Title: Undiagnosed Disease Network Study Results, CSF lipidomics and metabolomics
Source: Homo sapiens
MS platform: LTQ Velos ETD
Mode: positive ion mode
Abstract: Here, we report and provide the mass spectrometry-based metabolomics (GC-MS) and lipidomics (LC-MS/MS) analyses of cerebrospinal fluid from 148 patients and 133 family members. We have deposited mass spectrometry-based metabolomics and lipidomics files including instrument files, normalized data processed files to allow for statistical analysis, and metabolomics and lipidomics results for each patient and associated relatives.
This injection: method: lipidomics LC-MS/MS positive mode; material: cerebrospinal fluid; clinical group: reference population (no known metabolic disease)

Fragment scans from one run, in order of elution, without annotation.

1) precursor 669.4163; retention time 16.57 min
strong (>30%): 613.304 611.388
medium (5-30%): 650.692 609.432 552.904
weak (<5%): 606.089 585.114 541.293 283.247

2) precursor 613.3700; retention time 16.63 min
strong (>30%): 501.246 500.243
medium (5-30%): 557.309 556.306 499.239 445.184 444.180 329.063

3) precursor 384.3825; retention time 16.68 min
strong (>30%): 311.332
medium (5-30%): 100.156

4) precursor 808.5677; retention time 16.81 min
strong (>30%): 650.433 649.490
medium (5-30%): 762.590 694.564 678.498 666.438 648.542 634.450 621.465 537.325 184.014
weak (<5%): 677.480 651.070 620.449 606.412 478.311 477.229 222.056

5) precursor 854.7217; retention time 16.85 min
strong (>30%): 496.521 496.196
medium (5-30%): 796.666 497.523 497.200 495.515 440.134 196.047 195.042
weak (<5%): 740.611 184.073

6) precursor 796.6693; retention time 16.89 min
strong (>30%): 496.522 496.197 440.134 196.048
medium (5-30%): 495.517 195.042

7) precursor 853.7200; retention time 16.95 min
strong (>30%): 603.324 496.199 495.516 417.182 416.179
medium (5-30%): 807.741 670.621 670.486 635.348 634.344 602.317 575.334 547.262 546.259 494.497 441.237 440.135 385.156 384.152 328.091 284.264 283.263 255.229 227.201 220.177 219.174 196.049 146.982

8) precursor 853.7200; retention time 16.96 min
strong (>30%): 795.593 603.249
medium (5-30%): 835.518 807.834 794.391 793.484 635.403 634.441 602.247 547.193 417.056 416.236 385.116
weak (<5%): 817.544 807.135 769.053 546.180 441.232 384.235

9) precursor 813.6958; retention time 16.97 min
strong (>30%): 796.572 630.513 626.853 534.594 533.597 533.389 184.073
medium (5-30%): 721.349 436.683 269.059 180.965 145.192

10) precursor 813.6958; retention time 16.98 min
strong (>30%): 796.634 754.579 672.589
medium (5-30%): 804.433 797.317 795.966 795.115 781.617 777.714 769.775 757.579 756.549 755.621 753.567 729.022 715.373 698.357 671.531 628.597 534.621 533.581 476.454
weak (<5%): 805.358 783.598 742.284 710.085 695.802 675.469

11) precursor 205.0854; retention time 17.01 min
strong (>30%): 205.158
medium (5-30%): 205.194 205.122 205.090

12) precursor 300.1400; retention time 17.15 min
strong (>30%): 283.227 282.255
medium (5-30%): 281.229 270.278 258.248 245.189 242.005 241.108 240.031 231.924 231.072 218.091 214.943 178.212
weak (<5%): 216.168 197.129 182.162 107.995

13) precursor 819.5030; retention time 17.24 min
strong (>30%): 495.191 461.302 439.128
medium (5-30%): 657.939 441.238 195.042 184.073
weak (<5%): 761.455 518.022 417.306 411.914 196.809

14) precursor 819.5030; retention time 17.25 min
strong (>30%): 761.381

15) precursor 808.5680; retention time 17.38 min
strong (>30%): 762.581 666.406 650.433 621.451 537.259 184.031
medium (5-30%): 649.448 648.456 622.414 620.570 606.400 477.308 425.211 222.064
weak (<5%): 550.445 478.305 366.165 341.027 310.100

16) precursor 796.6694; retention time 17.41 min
strong (>30%): 670.663 496.197 440.134
medium (5-30%): 482.506 370.189 369.182 314.126 182.032
weak (<5%): 614.599 497.200 441.138

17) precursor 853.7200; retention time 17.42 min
strong (>30%): 669.657 496.196 448.282
medium (5-30%): 795.659 795.461 793.471 757.489 584.199 536.478 535.467 525.204 524.203 523.208 522.204 493.348 492.344 449.285 440.134 370.193 184.072 146.981
weak (<5%): 835.492 673.161 666.455 656.499 557.455 549.032 408.486

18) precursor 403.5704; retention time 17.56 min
strong (>30%): 103.097

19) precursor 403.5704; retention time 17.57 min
strong (>30%): 347.176 103.109
medium (5-30%): 84.098
weak (<5%): 385.221 343.233

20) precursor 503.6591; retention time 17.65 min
strong (>30%): 503.661
weak (<5%): 184.170 123.117

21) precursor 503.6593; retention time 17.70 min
strong (>30%): 503.660
weak (<5%): 184.170 123.117

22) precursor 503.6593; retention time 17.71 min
strong (>30%): 404.283
medium (5-30%): 486.312 485.556 402.003 184.176 123.165
weak (<5%): 364.680 347.206

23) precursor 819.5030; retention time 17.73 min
strong (>30%): 635.443 495.191 439.128
medium (5-30%): 761.448 447.286 369.182 184.073
weak (<5%): 549.227 448.283 313.119

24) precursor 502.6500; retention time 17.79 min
strong (>30%): 502.654
weak (<5%): 446.254 390.191 385.176 359.205 357.146 291.232 165.091 133.086

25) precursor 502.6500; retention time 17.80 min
strong (>30%): 485.452 346.657
medium (5-30%): 494.144 486.419 484.315 446.526 445.206 444.251 443.221 417.037 401.765
weak (<5%): 442.200 385.235 285.306

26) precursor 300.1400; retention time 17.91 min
strong (>30%): 283.229 282.269
medium (5-30%): 272.303 259.271 258.091 255.113 254.102 248.874 243.174 242.076 240.296 223.018 201.180 200.233 199.102 196.232 189.189 183.091 157.026 139.108 108.018 90.017 81.076
weak (<5%): 173.122

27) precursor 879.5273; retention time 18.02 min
strong (>30%): 613.269 579.381
medium (5-30%): 670.337 669.332 614.273 580.385 557.207 391.225 369.183 313.120 181.026
weak (<5%): 558.210 523.318 283.109

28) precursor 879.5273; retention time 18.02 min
strong (>30%): 579.359
medium (5-30%): 823.442 669.299 613.217

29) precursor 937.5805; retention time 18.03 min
strong (>30%): 937.581 879.587 676.626
medium (5-30%): 920.679 919.736 918.985 901.555 900.896 899.956 881.733 880.613 878.891 877.728 852.364 821.675 677.565 675.643 669.370 283.066
weak (<5%): 888.567 875.766 854.473 823.446 820.570 808.473 800.627 568.386 490.996

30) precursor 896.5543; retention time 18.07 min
strong (>30%): 879.610 840.428 839.577 838.382
medium (5-30%): 889.184 878.687 846.477 836.507 814.546 811.601 784.521 783.547 780.525 778.534 729.609 728.505 611.435 596.425
weak (<5%): 892.384 890.696 876.945 865.538 782.621
